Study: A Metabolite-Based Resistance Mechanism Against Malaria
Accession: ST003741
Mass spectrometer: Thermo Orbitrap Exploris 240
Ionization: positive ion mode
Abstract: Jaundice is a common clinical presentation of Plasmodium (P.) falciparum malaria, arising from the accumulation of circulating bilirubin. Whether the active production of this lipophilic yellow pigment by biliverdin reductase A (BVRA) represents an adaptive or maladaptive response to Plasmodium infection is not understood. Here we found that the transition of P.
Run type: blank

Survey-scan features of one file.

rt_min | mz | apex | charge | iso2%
1.27 | 61.0413 | 1.1e4 | - | -
1.29 | 466.4094 | 2.5e4 | - | -
1.29 | 344.3347 | 2.2e4 | - | -
1.29 | 432.2946 | 1.7e4 | - | -
1.29 | 75.0933 | 1.7e4 | - | -
1.29 | 222.8875 | 1.5e4 | - | -
1.29 | 308.2063 | 1.5e4 | - | -
1.29 | 402.3208 | 1.4e4 | - | -
1.29 | 332.3475 | 1.3e4 | - | -
1.29 | 453.3245 | 1.0e4 | - | -
1.30 | 421.2901 | 3.4e4 | - | -
1.30 | 359.3264 | 2.2e4 | - | -
1.30 | 74.0982 | 1.3e4 | - | -
1.30 | 360.2739 | 1.3e4 | - | -
1.30 | 492.3888 | 1.2e4 | - | -
1.30 | 228.1591 | 1.2e4 | - | -
1.30 | 256.2267 | 1.1e4 | - | -
1.32 | 340.2324 | 2.1e4 | - | -
1.32 | 615.4861 | 1.7e4 | - | -
1.32 | 546.3735 | 1.7e4 | - | -
1.32 | 294.1906 | 1.2e4 | - | -
1.32 | 432.2502 | 1.1e4 | - | -
1.33 | 368.2637 | 4.1e4 | - | -
1.33 | 374.2168 | 1.8e4 | - | -
1.33 | 372.2739 | 1.6e4 | - | -
1.33 | 436.3626 | 1.5e4 | - | -
1.33 | 320.2943 | 1.3e4 | - | -
1.33 | 484.3473 | 1.3e4 | - | -
1.33 | 386.2896 | 1.0e4 | - | -
1.35 | 448.3625 | 4.5e4 | 1 | -
1.35 | 469.3920 | 3.0e4 | - | -
1.35 | 352.3204 | 2.9e4 | - | -
1.35 | 290.1959 | 2.2e4 | - | -
1.35 | 304.1750 | 1.9e4 | - | -
1.35 | 546.3991 | 1.6e4 | - | -
1.35 | 252.1883 | 1.5e4 | - | -
1.35 | 394.3454 | 1.5e4 | - | -
1.35 | 430.2793 | 1.4e4 | - | -
1.35 | 736.5415 | 1.3e4 | - | -
1.35 | 414.3209 | 1.3e4 | - | -
1.35 | 370.3059 | 1.2e4 | - | -
1.35 | 162.9067 | 1.2e4 | - | -
1.35 | 436.2535 | 1.2e4 | - | -
1.35 | 323.2617 | 1.1e4 | - | -
1.35 | 328.1805 | 1.0e4 | - | -
1.36 | 404.2636 | 3.3e4 | - | -
1.36 | 408.2588 | 3.0e4 | - | -
1.36 | 363.3098 | 2.2e4 | - | -
1.36 | 324.2377 | 2.1e4 | - | -
1.36 | 204.0871 | 1.8e4 | - | -
1.36 | 358.2218 | 1.7e4 | - | -
1.36 | 358.2583 | 1.6e4 | - | -
1.36 | 444.3074 | 1.6e4 | - | -
1.36 | 324.2011 | 1.6e4 | - | -
1.36 | 342.2997 | 1.5e4 | - | -
1.36 | 350.2531 | 1.5e4 | - | -
1.36 | 484.3835 | 1.4e4 | - | -
1.36 | 300.2528 | 1.4e4 | - | -
1.36 | 386.2532 | 1.2e4 | - | -
1.36 | 686.2002 | 1.2e4 | - | -
1.38 | 564.3581 | 6.2e4 | 1 | -
1.38 | 265.1642 | 5.5e4 | - | -
1.38 | 420.3313 | 4.9e4 | - | -
1.38 | 378.3572 | 4.5e4 | 1 | -
1.38 | 326.2531 | 4.4e4 | - | -
1.38 | 298.2736 | 4.3e4 | - | -
1.38 | 296.2428 | 4.3e4 | - | -
1.38 | 422.3834 | 4.2e4 | - | -
1.38 | 360.2375 | 3.6e4 | - | -
1.38 | 436.3990 | 3.3e4 | - | -
1.38 | 348.2376 | 3.2e4 | - | -
1.38 | 527.4338 | 3.1e4 | - | -
1.38 | 374.2531 | 3.0e4 | - | -
1.38 | 377.2285 | 2.8e4 | - | -
1.38 | 333.3286 | 2.5e4 | - | -
1.38 | 370.2793 | 2.5e4 | - | -
1.38 | 365.3449 | 2.3e4 | - | -
1.38 | 332.3411 | 2.1e4 | - | -
1.38 | 237.2322 | 2.1e4 | - | -
1.38 | 454.3731 | 2.0e4 | - | -
1.38 | 287.1462 | 1.9e4 | - | -
1.38 | 260.1260 | 1.5e4 | - | -
1.38 | 372.3467 | 1.5e4 | - | -
1.38 | 422.3469 | 1.5e4 | - | -
1.38 | 422.2378 | 1.3e4 | - | -
1.38 | 386.3258 | 1.2e4 | - | -
1.38 | 101.0595 | 1.0e4 | - | -
1.39 | 570.4565 | 7.0e4 | - | -
1.39 | 256.2995 | 6.0e4 | 1 | -
1.39 | 325.2481 | 4.7e4 | - | -
1.39 | 392.2637 | 4.5e4 | - | -
1.39 | 410.2742 | 3.0e4 | - | -
1.39 | 242.2839 | 2.6e4 | - | -
1.39 | 341.3157 | 2.5e4 | - | -
1.39 | 397.3783 | 2.5e4 | - | -
1.39 | 366.2844 | 2.4e4 | - | -
1.39 | 418.2430 | 1.9e4 | - | -
1.39 | 696.4363 | 1.8e4 | - | -
1.39 | 283.2739 | 1.7e4 | - | -
1.39 | 248.1430 | 1.7e4 | - | -
1.39 | 392.2274 | 1.5e4 | - | -
1.39 | 322.2219 | 1.4e4 | - | -
1.39 | 320.2427 | 1.4e4 | - | -
1.39 | 364.3051 | 1.4e4 | - | -
1.39 | 446.3107 | 1.4e4 | - | -
1.39 | 524.4513 | 1.2e4 | - | -
1.39 | 305.2974 | 1.1e4 | - | -
1.41 | 540.4460 | 5.5e4 | 1 | -
1.41 | 710.5170 | 5.4e4 | - | -
1.41 | 281.2947 | 5.2e4 | - | -
1.41 | 326.3776 | 5.0e4 | - | -
1.41 | 364.2325 | 4.7e4 | - | -
1.41 | 318.1906 | 4.5e4 | - | -
1.41 | 608.3843 | 3.8e4 | - | -
1.41 | 270.1908 | 3.2e4 | - | -
1.41 | 652.4102 | 3.0e4 | - | -
1.41 | 524.3601 | 2.9e4 | 2 | -
1.41 | 354.2844 | 2.9e4 | - | -
1.41 | 303.2274 | 2.6e4 | - | -
1.41 | 103.0864 | 2.6e4 | - | -
1.41 | 423.2748 | 2.6e4 | - | -
1.41 | 445.2876 | 2.3e4 | - | -
1.41 | 99.0915 | 2.2e4 | - | -
1.41 | 406.2792 | 2.2e4 | - | -
1.41 | 685.2022 | 2.0e4 | - | -
1.41 | 418.2793 | 2.0e4 | - | -
1.41 | 298.2219 | 2.0e4 | - | -
1.41 | 382.2430 | 2.0e4 | - | -
1.41 | 336.2011 | 1.9e4 | - | -
1.41 | 340.2688 | 1.6e4 | - | -
1.41 | 330.1908 | 1.6e4 | - | -
1.41 | 370.2945 | 1.4e4 | - | -
1.42 | 269.2583 | 6.8e4 | - | -
1.42 | 181.1696 | 6.6e4 | - | -
1.42 | 144.1744 | 5.4e4 | - | -
1.42 | 354.2480 | 4.7e4 | - | -
1.42 | 452.3210 | 4.5e4 | - | -
1.42 | 230.2475 | 4.1e4 | - | -
1.42 | 195.1852 | 3.9e4 | - | -
1.42 | 372.2586 | 3.6e4 | - | -
1.42 | 320.2062 | 3.3e4 | - | -
1.42 | 376.2325 | 3.2e4 | - | -
1.42 | 327.2010 | 3.1e4 | - | -
1.42 | 312.2376 | 3.1e4 | - | -
1.42 | 296.2579 | 3.0e4 | - | -
1.42 | 366.2481 | 2.9e4 | - | -
1.42 | 267.1798 | 2.9e4 | - | -
1.42 | 209.2009 | 2.8e4 | - | -
1.42 | 299.2688 | 2.6e4 | - | -
1.42 | 658.5082 | 2.5e4 | - | -
1.42 | 420.2586 | 2.5e4 | - | -
1.42 | 253.1643 | 2.4e4 | - | -
1.42 | 350.2167 | 2.4e4 | - | -
1.42 | 360.2011 | 2.1e4 | - | -
1.42 | 223.2166 | 2.1e4 | - | -
1.42 | 338.2168 | 1.9e4 | - | -
1.42 | 231.1699 | 1.8e4 | - | -
1.42 | 416.2848 | 1.7e4 | - | -
1.42 | 380.2274 | 1.6e4 | - | -
1.42 | 206.0664 | 1.6e4 | - | -
1.42 | 404.2273 | 1.5e4 | - | -
1.42 | 281.1954 | 1.3e4 | - | -
1.42 | 210.1961 | 1.2e4 | - | -
1.44 | 277.1043 | 7.5e4 | - | -
1.44 | 261.1304 | 7.3e4 | - | -
1.44 | 614.4827 | 5.0e4 | - | -
1.44 | 228.2318 | 4.9e4 | - | -
1.44 | 310.2025 | 3.7e4 | - | -
1.44 | 244.1539 | 3.2e4 | - | -
1.44 | 267.1716 | 3.0e4 | - | -
1.44 | 296.1699 | 2.9e4 | - | -
1.44 | 326.2168 | 2.9e4 | - | -
1.44 | 362.2168 | 2.5e4 | - | -
1.44 | 453.3972 | 2.5e4 | - | -
1.44 | 378.2480 | 2.4e4 | - | -
1.44 | 314.2169 | 2.3e4 | - | -
1.44 | 760.2185 | 2.3e4 | - | -
1.44 | 254.1959 | 2.2e4 | - | -
1.44 | 467.3007 | 2.2e4 | - | -
1.44 | 356.2638 | 2.1e4 | - | -
1.44 | 416.2644 | 1.8e4 | - | -
1.44 | 351.3293 | 1.7e4 | - | -
1.44 | 288.2165 | 1.5e4 | - | -
1.44 | 440.2847 | 1.4e4 | - | -
1.44 | 438.2692 | 1.4e4 | - | -
1.44 | 378.2117 | 1.2e4 | - | -
1.45 | 464.3573 | 3.0e4 | - | -
1.45 | 425.3660 | 2.9e4 | - | -
1.45 | 91.0525 | 2.7e4 | - | -
1.45 | 497.4235 | 2.7e4 | - | -
1.45 | 426.3055 | 2.6e4 | - | -
1.45 | 295.2111 | 2.5e4 | - | -
1.45 | 450.2691 | 2.3e4 | - | -
1.45 | 206.1900 | 2.2e4 | - | -
1.45 | 382.2793 | 2.1e4 | - | -
1.45 | 312.2012 | 2.1e4 | - | -
1.45 | 398.2742 | 1.9e4 | - | -
1.45 | 412.2899 | 1.8e4 | - | -
1.45 | 399.2499 | 1.8e4 | - | -
1.45 | 408.3314 | 1.8e4 | - | -
